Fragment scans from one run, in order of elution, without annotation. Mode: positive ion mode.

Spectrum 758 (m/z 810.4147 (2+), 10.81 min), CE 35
736.3820 <100>; 609.2806 <98>; 679.8398 <71>; 736.8826 <66>
680.3414 <52>; 1164.5911 <31>; 737.3845 <23>; 665.8421 <22>
1165.5953 <21>; 666.3435 <18>; 680.8417 <18>; 722.3844 <17>
787.9047 <16>; 1221.6125 <15>; 722.8857 <14>; 1065.5238 <14>
1222.6169 <11>; 788.4061 <11>; 1066.5253 <8>; 666.8455 <8>
994.4865 <7>; 1166.5983 <7>; 793.3933 <6>; 723.3880 <6>
1223.6194 <5>; 727.8732 <5>; 737.8864 <4>; 792.8974 <4>

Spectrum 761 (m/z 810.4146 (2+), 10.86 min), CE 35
736.3821 <100>; 609.2806 <83>; 679.8399 <79>; 736.8826 <72>
680.3416 <58>; 1164.5913 <38>; 737.3846 <29>; 665.8423 <28>
1165.5953 <26>; 666.3435 <24>; 680.8421 <21>; 1221.6132 <20>
722.3843 <19>; 1065.5237 <16>; 787.9050 <15>; 1222.6178 <15>
722.8860 <15>; 788.4058 <11>; 1066.5258 <9>; 666.8456 <9>
1166.5985 <8>; 994.4865 <8>; 793.3928 <8>; 737.8871 <6>
723.3869 <6>; 727.8749 <6>; 681.3446 <6>; 1223.6182 <5>

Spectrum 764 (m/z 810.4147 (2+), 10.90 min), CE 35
609.2806 <100>; 736.3819 <63>; 679.8397 <46>; 736.8824 <46>
680.3413 <34>; 1164.5908 <22>; 737.3845 <17>; 665.8420 <15>
1165.5953 <13>; 680.8417 <12>; 666.3430 <12>; 722.3841 <11>
1221.6122 <10>; 787.9045 <10>; 722.8854 <9>; 1065.5223 <9>
788.4055 <7>; 1222.6177 <7>; 994.4865 <5>; 1066.5248 <5>
793.3937 <5>; 666.8452 <4>; 1166.5991 <4>; 727.8726 <4>
723.3869 <4>; 792.8964 <3>; 788.9066 <3>; 793.8928 <3>

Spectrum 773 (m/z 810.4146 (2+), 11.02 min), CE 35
736.3822 <100>; 609.2806 <83>; 679.8400 <78>; 736.8826 <70>
680.3416 <61>; 1164.5913 <37>; 737.3846 <28>; 665.8422 <27>
1165.5957 <25>; 680.8420 <22>; 666.3437 <22>; 1221.6132 <19>
722.3845 <18>; 1065.5228 <16>; 787.9051 <15>; 722.8861 <15>
1222.6176 <14>; 788.4059 <11>; 1066.5251 <10>; 1166.5986 <9>
994.4874 <9>; 666.8459 <8>; 793.3934 <7>; 723.3884 <6>
727.8741 <6>; 737.8868 <5>; 681.3445 <5>; 1223.6191 <5>

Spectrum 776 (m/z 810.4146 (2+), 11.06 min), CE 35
736.3825 <100>; 679.8403 <76>; 736.8829 <70>; 680.3419 <58>
609.2806 <50>; 1164.5922 <37>; 737.3851 <26>; 665.8426 <26>
1165.5959 <23>; 666.3438 <21>; 680.8423 <21>; 722.3846 <19>
1221.6138 <18>; 787.9052 <15>; 1065.5238 <15>; 722.8865 <15>
1222.6179 <14>; 788.4070 <10>; 1066.5270 <9>; 666.8461 <9>
994.4872 <8>; 1166.5992 <8>; 793.3943 <6>; 723.3879 <6>
681.3452 <6>; 737.8864 <6>; 1223.6187 <5>; 727.8751 <5>

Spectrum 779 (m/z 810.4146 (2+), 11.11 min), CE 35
736.3822 <100>; 609.2806 <83>; 679.8400 <78>; 736.8826 <72>
680.3416 <60>; 1164.5914 <38>; 665.8422 <29>; 737.3847 <26>
1165.5959 <24>; 666.3437 <22>; 680.8420 <21>; 1221.6134 <20>
722.3844 <19>; 1065.5231 <17>; 722.8865 <16>; 787.9053 <14>
1222.6171 <14>; 788.4061 <11>; 1066.5261 <9>; 666.8457 <9>
994.4866 <8>; 1166.5992 <8>; 793.3940 <7>; 737.8868 <7>
723.3875 <6>; 681.3444 <6>; 727.8746 <5>; 1223.6177 <5>

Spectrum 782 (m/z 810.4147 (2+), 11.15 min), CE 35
736.3824 <100>; 679.8401 <78>; 736.8829 <71>; 609.2806 <63>
680.3419 <57>; 1164.5916 <37>; 737.3848 <26>; 665.8425 <26>
1165.5962 <23>; 666.3438 <21>; 680.8423 <21>; 1221.6132 <18>
722.3843 <18>; 1065.5233 <16>; 787.9050 <15>; 722.8865 <15>
1222.6177 <14>; 788.4066 <11>; 1066.5262 <9>; 666.8459 <9>
1166.5989 <9>; 994.4874 <8>; 793.3938 <7>; 723.3875 <6>
737.8868 <6>; 727.8742 <6>; 1223.6187 <5>; 681.3446 <5>

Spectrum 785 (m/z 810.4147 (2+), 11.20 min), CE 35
736.3821 <100>; 609.2806 <92>; 679.8399 <72>; 736.8824 <67>
680.3415 <54>; 1164.5913 <34>; 737.3845 <25>; 665.8423 <24>
1165.5957 <22>; 680.8421 <20>; 666.3435 <19>; 722.3846 <17>
1221.6138 <17>; 787.9052 <15>; 1065.5236 <14>; 722.8859 <14>
1222.6174 <13>; 788.4059 <11>; 1066.5259 <8>; 994.4859 <8>
1166.5981 <7>; 666.8450 <7>; 793.3937 <7>; 723.3882 <5>
737.8874 <5>; 727.8732 <5>; 681.3442 <5>; 1223.6193 <5>

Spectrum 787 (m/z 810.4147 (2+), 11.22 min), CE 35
736.3829 <100>; 679.8406 <88>; 736.8833 <78>; 680.3422 <68>
1164.5927 <45>; 609.2806 <43>; 737.3851 <35>; 665.8428 <34>
1165.5969 <28>; 666.3443 <27>; 1221.6143 <25>; 680.8428 <25>
722.3851 <21>; 1065.5240 <20>; 1222.6187 <18>; 722.8871 <17>
787.9056 <14>; 788.4070 <11>; 1066.5270 <11>; 1166.6001 <10>
666.8465 <10>; 994.4878 <10>; 737.8868 <8>; 723.3879 <8>
681.3451 <7>; 793.3947 <7>; 727.8743 <7>; 1223.6200 <6>

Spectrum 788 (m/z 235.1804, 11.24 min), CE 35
86.0964 <100>; 235.1805 <31>

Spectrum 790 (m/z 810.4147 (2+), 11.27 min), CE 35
736.3822 <100>; 609.2806 <79>; 679.8399 <76>; 736.8826 <68>
680.3416 <57>; 1164.5916 <36>; 737.3846 <26>; 665.8425 <25>
1165.5961 <22>; 666.3435 <20>; 680.8424 <20>; 722.3846 <18>
1221.6136 <17>; 787.9047 <17>; 1065.5234 <15>; 722.8865 <13>
1222.6176 <12>; 788.4061 <10>; 1066.5259 <9>; 666.8456 <8>
1166.5984 <8>; 994.4867 <7>; 793.3929 <7>; 723.3875 <5>
727.8736 <5>; 681.3443 <5>; 737.8873 <5>; 1223.6188 <5>

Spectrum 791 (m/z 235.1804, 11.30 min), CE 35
86.0964 <100>; 235.1805 <51>

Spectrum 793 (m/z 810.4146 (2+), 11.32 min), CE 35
609.2806 <100>; 736.3821 <90>; 679.8398 <66>; 736.8827 <63>
680.3416 <50>; 1164.5914 <32>; 737.3846 <22>; 665.8423 <21>
1165.5956 <20>; 680.8421 <18>; 666.3434 <18>; 722.3845 <16>
787.9047 <14>; 1221.6125 <14>; 722.8863 <13>; 1065.5229 <12>
1222.6180 <11>; 788.4062 <10>; 1066.5265 <7>; 994.4866 <7>
666.8450 <7>; 793.3933 <6>; 1166.5992 <6>; 723.3876 <5>
727.8742 <5>; 793.8926 <4>; 1223.6184 <4>; 788.9069 <4>

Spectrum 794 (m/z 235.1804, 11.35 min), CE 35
86.0964 <100>; 235.1805 <58>

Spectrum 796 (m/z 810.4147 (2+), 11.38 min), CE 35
609.2806 <100>; 736.3820 <93>; 679.8398 <65>; 736.8825 <64>
680.3415 <49>; 1164.5913 <30>; 737.3846 <23>; 665.8420 <21>
1165.5961 <19>; 666.3434 <17>; 680.8419 <16>; 722.3842 <16>
787.9047 <15>; 1221.6125 <13>; 1065.5226 <13>; 722.8862 <11>
1222.6178 <10>; 788.4059 <10>; 1066.5264 <8>; 793.3931 <7>
666.8452 <6>; 994.4865 <6>; 1166.5997 <6>; 723.3885 <5>
727.8724 <4>; 792.8975 <4>; 727.3774 <4>; 793.8942 <4>

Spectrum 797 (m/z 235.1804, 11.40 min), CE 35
86.0964 <100>; 235.1805 <41>

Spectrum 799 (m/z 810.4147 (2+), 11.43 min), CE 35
736.3826 <100>; 679.8403 <100>; 736.8830 <85>; 680.3419 <80>
609.2806 <61>; 1164.5919 <57>; 665.8427 <44>; 737.3848 <38>
1165.5962 <36>; 1221.6139 <35>; 680.8423 <33>; 666.3439 <31>
722.3849 <24>; 1065.5238 <24>; 1222.6183 <22>; 722.8865 <20>
1066.5265 <14>; 787.9053 <13>; 1166.6000 <13>; 666.8460 <13>
994.4871 <12>; 737.8865 <11>; 788.4069 <10>; 723.3889 <9>
681.3452 <9>; 1223.6195 <9>; 727.8742 <8>; 995.4896 <7>

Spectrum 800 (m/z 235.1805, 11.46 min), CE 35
86.0964 <100>; 235.1805 <30>

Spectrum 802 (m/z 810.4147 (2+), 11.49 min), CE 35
736.3824 <100>; 679.8402 <88>; 736.8828 <80>; 680.3417 <70>
609.2806 <69>; 1164.5914 <47>; 737.3846 <36>; 665.8425 <35>
1165.5963 <28>; 1221.6134 <26>; 666.3436 <25>; 680.8423 <25>
722.3846 <21>; 1065.5240 <20>; 1222.6176 <18>; 722.8864 <18>
787.9053 <14>; 1066.5261 <11>; 788.4067 <11>; 1166.5992 <10>
666.8463 <10>; 994.4871 <10>; 737.8862 <9>; 681.3448 <8>
723.3888 <7>; 793.3949 <7>; 1223.6190 <6>; 727.8747 <6>

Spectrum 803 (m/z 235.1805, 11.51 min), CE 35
86.0964 <100>; 235.1805 <60>

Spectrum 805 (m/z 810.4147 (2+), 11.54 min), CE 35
609.2806 <100>; 736.3820 <85>; 679.8398 <64>; 736.8824 <60>
680.3414 <47>; 1164.5913 <29>; 737.3845 <22>; 665.8422 <19>
1165.5955 <18>; 680.8419 <16>; 666.3436 <16>; 722.3843 <15>
787.9047 <14>; 1221.6130 <14>; 722.8864 <12>; 1065.5223 <12>
1222.6172 <10>; 788.4064 <10>; 1066.5254 <7>; 793.3933 <7>
1166.5978 <6>; 994.4860 <6>; 666.8448 <5>; 723.3882 <5>
727.8743 <4>; 792.8963 <4>; 793.8918 <4>; 308.1716 <3>

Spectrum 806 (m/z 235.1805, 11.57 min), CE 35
86.0964 <100>; 235.1805 <70>

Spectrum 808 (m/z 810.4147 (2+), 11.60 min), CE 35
736.3823 <100>; 609.2806 <83>; 679.8401 <78>; 736.8828 <71>
680.3416 <60>; 1164.5916 <38>; 665.8424 <28>; 737.3846 <26>
1165.5957 <25>; 666.3436 <21>; 680.8421 <21>; 1221.6133 <19>
722.3845 <18>; 1065.5234 <17>; 722.8861 <15>; 787.9050 <14>
1222.6179 <13>; 788.4067 <10>; 1066.5256 <9>; 666.8453 <9>
994.4863 <8>; 1166.5988 <8>; 793.3935 <7>; 723.3890 <6>
681.3442 <6>; 737.8857 <6>; 727.8730 <5>; 1223.6166 <5>

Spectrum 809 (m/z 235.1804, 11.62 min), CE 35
86.0964 <100>; 235.1805 <42>

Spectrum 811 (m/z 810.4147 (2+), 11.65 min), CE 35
736.3824 <100>; 679.8401 <80>; 736.8828 <74>; 609.2806 <73>
680.3418 <60>; 1164.5918 <39>; 737.3849 <29>; 665.8424 <27>
1165.5964 <25>; 666.3438 <22>; 680.8422 <21>; 1221.6130 <20>
722.3847 <20>; 1065.5236 <16>; 787.9049 <15>; 722.8865 <15>
1222.6174 <14>; 788.4070 <11>; 1066.5262 <9>; 994.4879 <9>
666.8458 <9>; 1166.6003 <8>; 793.3937 <8>; 723.3882 <6>
737.8875 <6>; 1223.6172 <6>; 727.8740 <6>; 681.3452 <6>

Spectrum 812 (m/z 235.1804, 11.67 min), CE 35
86.0964 <100>; 235.1805 <48>

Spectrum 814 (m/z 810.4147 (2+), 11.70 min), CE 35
609.2806 <100>; 736.3820 <86>; 679.8398 <65>; 736.8825 <62>
680.3416 <48>; 1164.5916 <30>; 737.3845 <23>; 665.8420 <19>
1165.5958 <18>; 680.8417 <17>; 666.3433 <16>; 722.3842 <15>
1221.6127 <14>; 787.9044 <14>; 1065.5225 <13>; 722.8864 <12>
1222.6166 <10>; 788.4058 <10>; 1066.5260 <7>; 994.4863 <7>
666.8455 <6>; 793.3921 <6>; 1166.5995 <6>; 723.3883 <5>
727.8735 <4>; 788.9072 <4>; 793.8925 <4>; 727.3766 <4>

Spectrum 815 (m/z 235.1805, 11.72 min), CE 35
86.0964 <100>; 235.1805 <64>

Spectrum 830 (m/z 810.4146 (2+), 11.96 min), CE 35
736.3824 <100>; 679.8402 <88>; 736.8828 <81>; 609.2806 <74>
680.3419 <68>; 1164.5919 <45>; 665.8425 <35>; 737.3848 <34>
1165.5964 <29>; 1221.6135 <27>; 680.8422 <25>; 666.3441 <24>
722.3847 <21>; 1065.5232 <19>; 722.8863 <18>; 1222.6178 <18>
787.9051 <14>; 788.4058 <11>; 1066.5270 <11>; 994.4865 <10>
666.8460 <10>; 1166.6002 <10>; 737.8864 <9>; 793.3945 <7>
1223.6190 <7>; 681.3454 <7>; 723.3885 <7>; 727.8745 <7>

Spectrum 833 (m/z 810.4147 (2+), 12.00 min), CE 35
736.3824 <100>; 679.8402 <80>; 736.8829 <71>; 609.2806 <63>
680.3417 <61>; 1164.5919 <38>; 737.3850 <29>; 665.8425 <28>
1165.5964 <25>; 680.8424 <23>; 666.3438 <22>; 1221.6134 <20>
722.3847 <18>; 1065.5236 <17>; 787.9048 <15>; 722.8866 <15>
1222.6177 <15>; 788.4066 <11>; 1066.5258 <10>; 666.8456 <9>
1166.5985 <8>; 994.4868 <8>; 793.3943 <6>; 737.8868 <6>
681.3452 <6>; 727.8737 <6>; 1223.6188 <6>; 723.3882 <6>

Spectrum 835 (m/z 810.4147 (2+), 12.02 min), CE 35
736.3823 <100>; 679.8401 <77>; 609.2806 <75>; 736.8828 <73>
680.3416 <61>; 1164.5913 <38>; 665.8423 <28>; 737.3848 <27>
1165.5962 <25>; 680.8420 <22>; 666.3437 <21>; 1221.6130 <20>
722.3848 <19>; 1065.5231 <16>; 787.9048 <16>; 722.8864 <15>
1222.6180 <14>; 788.4068 <10>; 1066.5260 <10>; 666.8459 <9>
1166.5992 <9>; 994.4862 <9>; 793.3933 <7>; 737.8873 <7>
723.3880 <6>; 1223.6183 <5>; 727.8740 <5>; 681.3453 <5>

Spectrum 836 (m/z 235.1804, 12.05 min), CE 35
86.0964 <100>; 235.1805 <52>

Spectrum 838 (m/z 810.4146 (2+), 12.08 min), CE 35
609.2806 <100>; 736.3820 <91>; 679.8398 <65>; 736.8826 <61>
680.3416 <50>; 1164.5914 <31>; 737.3847 <22>; 665.8423 <22>
1165.5955 <20>; 680.8420 <19>; 666.3436 <17>; 722.3844 <16>
1221.6132 <15>; 722.8863 <13>; 1065.5233 <13>; 787.9048 <13>
1222.6180 <11>; 788.4064 <10>; 1066.5267 <8>; 666.8460 <7>
994.4866 <7>; 1166.5988 <7>; 793.3917 <6>; 723.3876 <5>
727.8733 <5>; 1223.6182 <5>; 681.3442 <4>; 737.8862 <4>

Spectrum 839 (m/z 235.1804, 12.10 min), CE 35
86.0964 <100>; 235.1805 <48>

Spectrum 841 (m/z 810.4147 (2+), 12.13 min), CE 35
736.3821 <100>; 609.2806 <90>; 679.8399 <71>; 736.8826 <68>
680.3416 <56>; 1164.5913 <35>; 737.3845 <25>; 665.8423 <23>
1165.5953 <22>; 680.8420 <20>; 666.3434 <19>; 722.3843 <18>
1221.6130 <17>; 1065.5238 <15>; 787.9047 <14>; 722.8866 <14>
1222.6171 <13>; 788.4062 <10>; 1066.5249 <9>; 666.8455 <8>
1166.5996 <8>; 994.4864 <7>; 793.3929 <6>; 723.3878 <6>
681.3445 <5>; 737.8864 <5>; 727.8729 <5>; 788.9066 <5>

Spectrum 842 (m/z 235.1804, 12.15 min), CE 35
86.0964 <100>; 235.1805 <38>

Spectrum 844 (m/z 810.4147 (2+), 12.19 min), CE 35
736.3820 <100>; 609.2806 <93>; 679.8398 <72>; 736.8825 <68>
680.3414 <54>; 1164.5908 <32>; 737.3845 <25>; 665.8422 <23>
1165.5955 <21>; 680.8420 <20>; 722.3837 <17>; 666.3437 <17>
1221.6128 <16>; 787.9047 <15>; 1065.5239 <14>; 722.8861 <13>
1222.6177 <11>; 788.4063 <11>; 994.4870 <8>; 1066.5249 <8>
793.3935 <7>; 666.8455 <7>; 1166.5985 <6>; 723.3876 <5>
727.8740 <5>; 1223.6167 <4>; 793.8940 <4>; 308.1718 <4>

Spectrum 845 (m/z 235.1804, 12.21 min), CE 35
86.0964 <100>; 235.1805 <74>

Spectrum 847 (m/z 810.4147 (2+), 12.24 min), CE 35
609.2806 <100>; 736.3821 <95>; 679.8399 <69>; 736.8826 <68>
680.3415 <52>; 1164.5913 <32>; 737.3845 <23>; 665.8423 <22>
1165.5953 <20>; 680.8420 <18>; 666.3434 <18>; 722.3838 <17>
1221.6132 <15>; 787.9046 <15>; 1065.5231 <13>; 722.8862 <13>
1222.6176 <11>; 788.4063 <11>; 1066.5258 <8>; 666.8452 <8>
793.3933 <7>; 994.4860 <7>; 1166.5985 <7>; 727.8727 <6>
723.3878 <5>; 793.8922 <5>; 792.8969 <4>; 1223.6201 <4>

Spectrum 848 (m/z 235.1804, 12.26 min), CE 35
86.0964 <100>; 235.1805 <54>

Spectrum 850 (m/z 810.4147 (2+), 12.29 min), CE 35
736.3823 <100>; 609.2806 <79>; 736.8829 <71>; 679.8401 <69>
680.3417 <55>; 1164.5919 <34>; 737.3851 <24>; 665.8426 <24>
1165.5961 <21>; 680.8422 <19>; 666.3438 <18>; 722.3847 <17>
787.9048 <15>; 1221.6134 <15>; 722.8863 <14>; 1065.5237 <13>
788.4066 <12>; 1222.6176 <12>; 1066.5250 <8>; 994.4872 <8>
666.8453 <7>; 1166.5992 <7>; 793.3945 <6>; 723.3879 <6>
727.8740 <5>; 788.9077 <4>; 1223.6189 <4>; 792.8978 <4>

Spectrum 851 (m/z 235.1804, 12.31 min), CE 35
86.0964 <100>; 235.1805 <51>

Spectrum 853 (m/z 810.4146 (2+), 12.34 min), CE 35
736.3821 <100>; 609.2806 <96>; 679.8399 <72>; 736.8826 <70>
680.3417 <54>; 1164.5913 <34>; 737.3845 <24>; 665.8423 <23>
1165.5956 <21>; 680.8423 <20>; 666.3434 <19>; 722.3840 <17>
1221.6128 <15>; 787.9053 <15>; 1065.5233 <14>; 722.8864 <13>
1222.6165 <11>; 788.4065 <11>; 1066.5256 <8>; 666.8455 <8>
1166.5992 <7>; 994.4866 <7>; 793.3932 <7>; 723.3865 <5>
727.8735 <5>; 792.8966 <4>; 308.1719 <4>; 788.9063 <4>

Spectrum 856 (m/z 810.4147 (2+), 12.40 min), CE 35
736.3822 <100>; 609.2806 <84>; 679.8400 <74>; 736.8826 <72>
680.3417 <59>; 1164.5918 <38>; 737.3848 <27>; 665.8425 <27>
1165.5959 <23>; 680.8422 <22>; 666.3437 <21>; 1221.6127 <19>
722.3846 <19>; 1065.5231 <16>; 722.8867 <16>; 787.9050 <15>
1222.6176 <13>; 788.4066 <10>; 1066.5259 <9>; 666.8457 <9>
1166.5983 <8>; 994.4861 <8>; 793.3942 <7>; 723.3881 <6>
1223.6196 <6>; 681.3450 <6>; 727.8736 <5>; 737.8864 <5>

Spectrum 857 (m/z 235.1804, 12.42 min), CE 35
86.0964 <100>; 235.1805 <43>

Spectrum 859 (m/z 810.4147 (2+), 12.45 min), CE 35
736.3823 <100>; 679.8400 <80>; 609.2806 <71>; 736.8828 <71>
680.3416 <58>; 1164.5916 <37>; 665.8423 <27>; 737.3848 <27>
1165.5962 <23>; 666.3438 <22>; 680.8422 <21>; 1221.6133 <19>
722.3843 <19>; 1065.5232 <15>; 722.8863 <14>; 787.9049 <14>
1222.6176 <14>; 788.4069 <10>; 1066.5253 <9>; 666.8455 <9>
1166.5997 <8>; 994.4870 <8>; 793.3933 <7>; 681.3452 <6>
737.8862 <6>; 723.3881 <5>; 1223.6210 <5>; 727.8734 <5>

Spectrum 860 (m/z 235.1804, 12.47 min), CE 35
86.0964 <100>; 235.1805 <42>

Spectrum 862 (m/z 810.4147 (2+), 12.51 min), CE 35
736.3821 <100>; 609.2806 <83>; 679.8400 <79>; 736.8826 <70>
680.3416 <61>; 1164.5913 <37>; 737.3843 <27>; 665.8422 <25>
1165.5956 <23>; 666.3433 <22>; 680.8420 <22>; 1221.6128 <19>
722.3842 <19>; 787.9049 <16>; 1065.5228 <15>; 722.8859 <15>
1222.6177 <14>; 788.4063 <11>; 1066.5269 <10>; 666.8453 <9>
994.4870 <8>; 1166.5991 <7>; 793.3932 <7>; 737.8861 <6>
1223.6195 <5>; 723.3884 <5>; 727.8739 <5>; 681.3449 <5>

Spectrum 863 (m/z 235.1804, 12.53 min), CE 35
86.0964 <100>; 235.1805 <82>

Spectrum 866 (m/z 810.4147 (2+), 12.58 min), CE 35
609.2806 <100>; 736.3820 <92>; 736.8826 <67>; 679.8398 <64>
680.3416 <49>; 1164.5913 <30>; 737.3845 <23>; 665.8422 <21>
1165.5959 <18>; 680.8422 <17>; 666.3436 <16>; 722.3842 <15>
787.9044 <13>; 1221.6132 <13>; 1065.5227 <12>; 722.8861 <12>
1222.6169 <10>; 788.4066 <9>; 1066.5250 <7>; 666.8455 <7>
793.3934 <6>; 994.4877 <6>; 1166.5972 <6>; 723.3884 <5>
727.8729 <4>; 788.9070 <4>; 793.8931 <4>; 308.1719 <4>

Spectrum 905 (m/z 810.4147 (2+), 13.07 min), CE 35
736.3821 <100>; 609.2806 <96>; 679.8398 <73>; 736.8825 <71>
680.3416 <53>; 1164.5912 <33>; 737.3844 <24>; 665.8422 <24>
1165.5953 <20>; 680.8420 <20>; 722.3843 <18>; 666.3435 <17>
787.9045 <16>; 1221.6133 <15>; 1065.5226 <14>; 722.8859 <13>
1222.6163 <11>; 788.4061 <11>; 1066.5256 <8>; 994.4868 <8>
793.3934 <7>; 666.8456 <7>; 1166.5990 <7>; 723.3885 <6>
727.8744 <5>; 792.8962 <5>; 793.8931 <4>; 788.9052 <4>

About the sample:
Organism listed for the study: Synechocystis sp. PCC 6803
Acquired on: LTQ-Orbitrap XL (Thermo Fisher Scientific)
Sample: organism: Synechocystis sp. PCC 6803; strain: PCC 6803
Project: Synechocystis sp. metabolite analysis
